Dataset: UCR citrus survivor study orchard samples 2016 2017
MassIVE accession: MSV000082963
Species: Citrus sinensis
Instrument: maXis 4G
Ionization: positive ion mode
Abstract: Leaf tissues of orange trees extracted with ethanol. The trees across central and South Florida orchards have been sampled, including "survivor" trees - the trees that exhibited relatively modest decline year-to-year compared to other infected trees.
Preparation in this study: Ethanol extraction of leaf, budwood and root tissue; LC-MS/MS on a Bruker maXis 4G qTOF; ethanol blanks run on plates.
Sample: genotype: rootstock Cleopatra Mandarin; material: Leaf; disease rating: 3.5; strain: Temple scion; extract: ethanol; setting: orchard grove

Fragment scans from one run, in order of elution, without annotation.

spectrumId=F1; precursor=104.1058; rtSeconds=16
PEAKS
86.059=169;
88.025=53;
90.021=70;
99.021=53;
104.106=999

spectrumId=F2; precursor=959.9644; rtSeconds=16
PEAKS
158.026=124;
249.902=93;
323.917=128;
337.107=97;
354.978=93;
365.097=137;
370.883=150;
375.014=119;
389.938=106;
453.954=88;
482.462=150;
538.503=141;
550.991=88;
647.775=110;
650.755=110;
703.692=106;
725.976=124;
786.311=141;
849.835=97;
850.048=177;
957.995=159;
959.952=999

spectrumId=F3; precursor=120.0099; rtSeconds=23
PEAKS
78.983=118;
96.996=126;
109.033=218;
117.969=100;
120.009=999

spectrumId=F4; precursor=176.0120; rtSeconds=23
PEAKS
76.927=500;
88.951=305;
106.991=569;
116.975=277;
118.084=263;
125.958=388;
129.926=430;
129.984=166;
134.973=388;
144.831=541;
148.978=305;
150.046=222;
153.113=388;
156.956=333;
158.001=624;
158.967=999;
176.015=749

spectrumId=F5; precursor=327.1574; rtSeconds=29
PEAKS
121.099=88;
186.075=116;
194.196=106;
210.918=88;
211.074=88;
213.061=204;
241.043=102;
245.907=116;
256.068=153;
266.993=116;
267.067=125;
267.108=120;
269.118=92;
271.093=356;
272.915=130;
274.898=97;
285.107=338;
297.111=139;
305.875=134;
308.916=120;
316.046=102;
327.155=999

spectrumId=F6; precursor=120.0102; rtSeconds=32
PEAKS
78.983=65;
96.994=204;
109.508=108;
120.010=999

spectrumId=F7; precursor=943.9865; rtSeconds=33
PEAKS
651.803=103;
671.638=57;
703.645=36;
707.744=46;
723.688=41;
726.612=41;
756.509=39;
756.671=46;
798.663=57;
802.616=39;
803.163=51;
805.285=46;
817.707=62;
821.638=46;
822.653=44;
831.848=51;
841.096=51;
857.660=72;
866.629=36;
887.779=41;
941.491=46;
943.992=999

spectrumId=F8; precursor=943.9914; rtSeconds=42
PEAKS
558.039=32;
600.723=48;
657.539=59;
703.107=48;
739.385=29;
760.661=51;
767.119=107;
784.705=29;
799.877=51;
849.586=29;
858.593=43;
868.973=51;
872.600=54;
922.955=46;
935.887=29;
943.991=999

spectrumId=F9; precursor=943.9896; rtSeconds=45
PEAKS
224.787=59;
321.928=59;
377.875=77;
576.754=45;
686.229=63;
705.674=63;
707.235=66;
713.672=77;
729.630=66;
730.702=66;
768.976=42;
811.708=90;
816.619=42;
883.176=84;
941.954=70;
944.002=999

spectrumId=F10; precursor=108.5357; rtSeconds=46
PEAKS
86.118=153;
87.002=999;
95.012=211;
96.008=722;
99.015=233

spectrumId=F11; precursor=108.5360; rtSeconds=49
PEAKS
78.001=146;
93.520=146;
96.010=191;
97.518=150;
98.011=101;
98.510=999;
100.334=45

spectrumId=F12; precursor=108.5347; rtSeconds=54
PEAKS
87.002=115;
88.949=95;
97.515=122;
98.512=999;
100.330=84

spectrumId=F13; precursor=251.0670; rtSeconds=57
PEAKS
159.117=70;
174.987=173;
199.915=218;
212.963=115;
216.944=301;
226.966=83;
227.961=211;
232.927=160;
234.950=999;
235.926=102

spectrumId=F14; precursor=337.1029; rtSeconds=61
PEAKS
178.927=75;
192.942=61;
196.979=64;
274.891=117;
294.868=31;
294.924=56;
297.877=86;
305.898=58;
306.158=67;
310.919=70;
312.932=33;
316.903=67;
318.953=58;
319.273=42;
330.937=53;
332.853=45;
337.100=999

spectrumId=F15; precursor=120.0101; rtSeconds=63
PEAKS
78.984=244;
96.994=144;
120.011=999

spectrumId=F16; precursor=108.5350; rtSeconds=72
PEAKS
86.003=658;
95.013=999;
98.017=731;
105.014=804

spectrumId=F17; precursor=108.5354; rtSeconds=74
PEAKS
87.005=633;
89.009=464;
95.012=999;
96.006=408;
99.947=436;
105.014=408

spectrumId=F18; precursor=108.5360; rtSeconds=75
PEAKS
87.001=722;
96.009=999;
97.932=409

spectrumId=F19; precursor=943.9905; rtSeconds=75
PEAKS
261.084=93;
477.843=59;
504.139=144;
565.268=72;
620.131=102;
641.690=97;
676.221=102;
700.186=93;
702.558=63;
709.055=123;
760.794=72;
763.168=76;
764.653=119;
770.724=76;
774.654=123;
809.619=76;
830.675=63;
850.596=72;
870.564=76;
887.600=123;
894.950=76;
943.992=999

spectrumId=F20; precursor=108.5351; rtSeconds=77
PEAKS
86.004=282;
87.001=999;
96.010=444;
97.030=343;
99.009=131;
105.013=333

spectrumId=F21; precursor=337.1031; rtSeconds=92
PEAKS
179.009=73;
229.083=41;
240.854=49;
259.093=56;
269.913=56;
272.883=119;
275.894=41;
277.918=73;
278.852=34;
294.916=78;
296.899=53;
299.927=51;
303.212=105;
306.924=83;
308.904=102;
310.333=61;
312.926=195;
314.919=34;
316.829=90;
329.872=51;
331.854=61;
337.102=999

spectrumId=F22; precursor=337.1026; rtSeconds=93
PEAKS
157.040=74;
185.033=95;
220.172=48;
294.920=71;
295.904=51;
302.881=39;
306.909=113;
306.983=59;
312.927=161;
314.937=86;
321.394=56;
330.947=119;
335.191=68;
337.106=999

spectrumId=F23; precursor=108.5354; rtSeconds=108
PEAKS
87.003=999;
96.006=279;
99.012=297;
105.015=279

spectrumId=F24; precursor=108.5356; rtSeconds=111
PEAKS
87.003=584;
95.028=197;
96.009=999

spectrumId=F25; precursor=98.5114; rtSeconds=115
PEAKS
87.005=177;
96.007=315;
98.512=999

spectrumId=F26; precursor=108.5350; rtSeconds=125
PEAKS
87.002=541;
89.875=118;
90.948=90;
96.008=999

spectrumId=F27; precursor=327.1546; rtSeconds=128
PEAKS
161.015=387;
176.912=354;
201.081=387;
213.046=419;
213.900=338;
217.051=403;
227.064=677;
242.088=451;
251.873=451;
252.920=371;
253.075=338;
255.063=999;
279.978=596;
281.908=403;
285.110=806;
297.106=741;
298.112=338;
300.923=322;
300.952=467;
303.123=322;
310.912=322;
319.922=435

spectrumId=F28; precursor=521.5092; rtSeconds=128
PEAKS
285.332=97;
347.872=104;
350.889=195;
373.123=129;
394.898=97;
420.838=97;
422.364=104;
431.396=97;
440.850=104;
443.209=108;
474.862=150;
475.825=219;
478.301=97;
492.157=94;
492.348=108;
498.449=97;
498.494=254;
503.282=94;
507.496=999;
508.507=118;
510.497=174;
513.888=157

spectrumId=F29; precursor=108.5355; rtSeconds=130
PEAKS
86.008=555;
87.002=611;
96.007=999;
99.937=611

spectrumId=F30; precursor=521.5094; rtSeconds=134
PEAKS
97.055=143;
201.003=129;
258.067=124;
259.101=134;
339.709=173;
386.475=148;
394.801=158;
395.484=129;
414.846=148;
425.520=124;
426.824=129;
433.946=158;
439.481=148;
453.940=193;
461.697=168;
474.814=188;
490.015=139;
498.486=450;
506.770=168;
507.502=999;
508.498=213;
516.523=139

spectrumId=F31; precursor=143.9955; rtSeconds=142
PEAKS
84.959=307;
104.007=123;
120.022=72;
120.976=88;
122.017=999;
125.023=96;
138.069=84;
143.993=103

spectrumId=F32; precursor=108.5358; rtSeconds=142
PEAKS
87.003=999;
90.944=478;
95.012=673;
96.008=543;
99.010=326

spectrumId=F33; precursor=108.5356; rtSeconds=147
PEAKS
87.003=853;
90.949=333;
95.007=280;
96.009=999

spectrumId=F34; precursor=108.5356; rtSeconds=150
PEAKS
80.988=675;
86.011=675;
87.005=837;
96.006=837;
97.067=648;
99.006=999

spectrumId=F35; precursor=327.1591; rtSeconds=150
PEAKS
99.042=526;
101.069=421;
157.107=526;
176.027=456;
193.025=385;
197.083=368;
198.070=526;
202.048=438;
205.050=385;
212.073=315;
217.007=403;
239.049=999;
239.075=561;
240.069=508;
241.048=385;
251.853=333;
263.903=368;
271.094=824;
281.906=596;
301.933=403;
325.188=421;
325.232=403

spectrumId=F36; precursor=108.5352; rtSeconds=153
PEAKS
87.003=999;
96.008=762;
104.036=355

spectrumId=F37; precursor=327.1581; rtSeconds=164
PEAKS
182.124=97;
204.038=110;
211.952=143;
239.066=122;
243.065=101;
243.095=118;
262.067=118;
271.070=152;
271.095=443;
276.905=110;
280.000=122;
280.927=169;
281.068=194;
285.126=118;
291.913=143;
299.905=131;
301.914=156;
302.901=110;
305.167=169;
309.051=114;
317.383=126;
327.154=999

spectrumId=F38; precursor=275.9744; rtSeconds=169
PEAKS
84.962=79;
120.973=105;
153.031=109;
188.964=161;
194.934=105;
198.949=120;
206.974=86;
213.927=94;
214.056=86;
223.018=82;
223.057=90;
229.993=318;
234.095=82;
234.951=999;
252.959=662;
253.013=82;
253.962=138;
257.959=131;
258.972=135;
261.913=90;
274.280=90;
275.977=254

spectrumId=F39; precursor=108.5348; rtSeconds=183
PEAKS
87.004=87;
98.512=999;
98.593=59;
105.014=111

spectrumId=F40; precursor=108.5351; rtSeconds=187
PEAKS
77.999=80;
86.005=77;
87.003=292;
97.512=77;
98.512=999

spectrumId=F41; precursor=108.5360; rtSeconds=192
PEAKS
87.002=405;
95.030=252;
96.008=999;
99.012=243

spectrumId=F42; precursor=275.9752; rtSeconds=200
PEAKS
159.085=107;
170.964=107;
184.911=123;
198.923=95;
211.984=78;
213.912=95;
216.939=115;
217.965=49;
229.085=152;
229.998=127;
231.944=197;
234.950=999;
241.170=107;
247.999=132;
250.937=78;
252.963=547;
253.000=99;
253.076=74;
259.925=95;
264.078=74

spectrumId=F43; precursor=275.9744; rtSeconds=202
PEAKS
99.986=307;
141.007=90;
166.995=140;
198.926=226;
201.084=145;
211.894=118;
213.044=95;
216.937=371;
216.971=113;
226.750=131;
229.996=154;
230.958=149;
234.950=999;
236.954=104;
252.290=104;
252.954=542;
253.960=99;
257.971=375;
259.090=95;
264.924=104;
266.949=99;
272.931=118

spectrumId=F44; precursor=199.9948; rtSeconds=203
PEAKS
106.990=246;
116.981=103;
139.961=134;
146.956=121;
156.969=94;
158.001=278;
158.968=296;
160.952=125;
168.920=125;
174.976=148;
175.981=85;
176.015=394;
176.976=677;
178.958=116;
181.986=184;
185.041=148;
188.970=112;
192.981=125;
193.987=125;
194.992=779;
197.056=107;
199.995=999

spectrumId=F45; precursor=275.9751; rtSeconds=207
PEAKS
180.947=93;
192.016=119;
198.957=144;
206.983=79;
213.916=83;
216.941=266;
219.888=72;
227.964=111;
229.990=169;
233.913=101;
234.949=999;
235.947=165;
250.942=79;
252.960=183;
253.962=75;
257.821=93;
257.971=180;
258.967=129;
260.016=104;
264.923=86;
268.942=93;
270.978=219

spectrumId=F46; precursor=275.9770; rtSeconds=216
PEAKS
133.063=90;
159.022=132;
186.919=108;
192.993=137;
194.939=155;
198.926=113;
198.953=118;
204.931=127;
216.937=297;
216.968=99;
217.054=151;
219.067=85;
227.085=113;
230.981=113;
231.095=94;
234.951=999;
235.947=85;
236.945=85;
248.940=259;
252.957=443;
257.945=217;
257.963=278

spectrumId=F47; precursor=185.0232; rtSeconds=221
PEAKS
74.952=82;
75.012=105;
96.991=96;
101.947=86;
115.013=119;
124.971=73;
125.966=92;
133.954=99;
141.985=86;
142.985=999;
143.992=56;
145.086=73;
145.102=96;
151.986=115;
152.804=66;
159.969=148;
163.112=66;
169.944=105;
170.041=79;
174.971=73;
181.111=79;
181.973=96

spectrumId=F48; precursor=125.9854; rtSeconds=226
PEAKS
84.959=999;
102.964=126;
113.022=139

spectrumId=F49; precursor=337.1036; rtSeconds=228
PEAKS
141.085=63;
186.018=76;
198.973=42;
228.977=47;
254.875=54;
257.955=65;
258.906=94;
262.858=65;
266.211=67;
276.999=54;
280.885=63;
307.908=85;
312.933=172;
313.106=94;
314.928=49;
317.925=45;
318.209=45;
321.064=56;
323.909=56;
326.916=42;
331.215=54;
337.106=999

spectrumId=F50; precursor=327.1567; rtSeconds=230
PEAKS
105.032=95;
176.075=128;
195.075=80;
213.036=84;
218.051=80;
239.066=424;
241.048=260;
244.071=73;
247.984=70;
263.904=124;
264.927=110;
267.083=70;
271.097=198;
281.116=77;
285.049=88;
295.020=91;
302.937=99;
304.888=77;
313.974=88;
316.985=73;
325.338=80;
327.154=999

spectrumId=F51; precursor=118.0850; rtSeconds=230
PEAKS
99.988=50;
118.085=999

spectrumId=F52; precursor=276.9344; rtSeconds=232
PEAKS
80.947=89;
150.101=113;
156.983=79;
170.961=89;
188.984=75;
203.028=62;
211.982=92;
216.973=150;
217.947=168;
218.932=154;
229.076=99;
229.996=127;
230.047=110;
234.953=999;
248.928=106;
252.959=346;
253.968=96;
257.967=434;
258.970=62;
261.001=103;
270.092=72;
274.916=72

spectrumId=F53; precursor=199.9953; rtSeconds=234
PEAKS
109.099=135;
125.052=70;
135.934=61;
139.934=49;
140.950=43;
146.967=92;
148.933=101;
153.949=77;
157.932=52;
158.001=110;
158.022=126;
158.970=159;
175.970=89;
176.013=104;
176.038=58;
176.980=380;
185.046=80;
185.067=67;
192.986=101;
194.988=120;
199.995=999

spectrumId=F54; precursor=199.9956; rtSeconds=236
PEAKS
90.976=106;
106.989=220;
107.991=70;
115.975=79;
123.032=150;
125.000=88;
135.964=84;
138.959=57;
156.973=128;
158.005=555;
158.972=92;
160.978=106;
174.979=92;
175.975=136;
176.008=53;
176.978=471;
177.015=110;
181.988=211;
188.037=128;
194.050=123;
194.993=132;
199.998=999

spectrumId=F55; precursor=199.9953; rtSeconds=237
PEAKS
116.974=103;
124.999=130;
128.952=108;
151.041=166;
157.962=130;
158.002=635;
158.972=189;
160.990=135;
168.068=126;
172.962=140;
174.974=171;
175.953=149;
175.969=166;
176.013=513;
176.976=720;
177.045=153;
177.968=112;
183.152=117;
194.061=211;
194.990=333;
197.059=144;
199.995=999

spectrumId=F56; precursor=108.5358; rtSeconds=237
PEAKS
87.004=304;
96.010=81;
97.514=75;
98.512=999;
100.348=50;
100.936=72;
105.534=100

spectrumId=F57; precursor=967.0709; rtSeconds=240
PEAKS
393.062=45;
432.728=41;
453.955=73;
565.955=51;
580.743=86;
630.756=43;
666.818=51;
684.284=68;
684.653=45;
718.193=45;
744.831=41;
749.647=62;
781.383=56;
789.990=128;
792.672=60;
803.965=56;
805.642=45;
818.163=41;
819.874=53;
829.593=54;
922.013=999;
923.013=340

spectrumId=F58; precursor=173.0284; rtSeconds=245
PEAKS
84.955=59;
97.006=90;
104.010=84;
126.974=97;
132.001=70;
134.016=84;
148.014=63;
150.013=999;
151.015=87;
157.984=73;
161.995=45;
170.045=188

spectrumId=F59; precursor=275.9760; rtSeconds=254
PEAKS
115.055=82;
164.930=78;
212.977=93;
216.944=171;
223.838=89;
223.914=100;
229.091=78;
229.994=78;
234.040=103;
234.951=999;
235.957=125;
251.921=111;
252.005=107;
252.926=182;
252.963=328;
253.967=78;
255.004=82;
255.954=82;
257.962=103;
258.971=78;
259.091=78;
263.929=96

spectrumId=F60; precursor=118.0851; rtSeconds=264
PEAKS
100.110=162;
106.993=88;
118.084=999
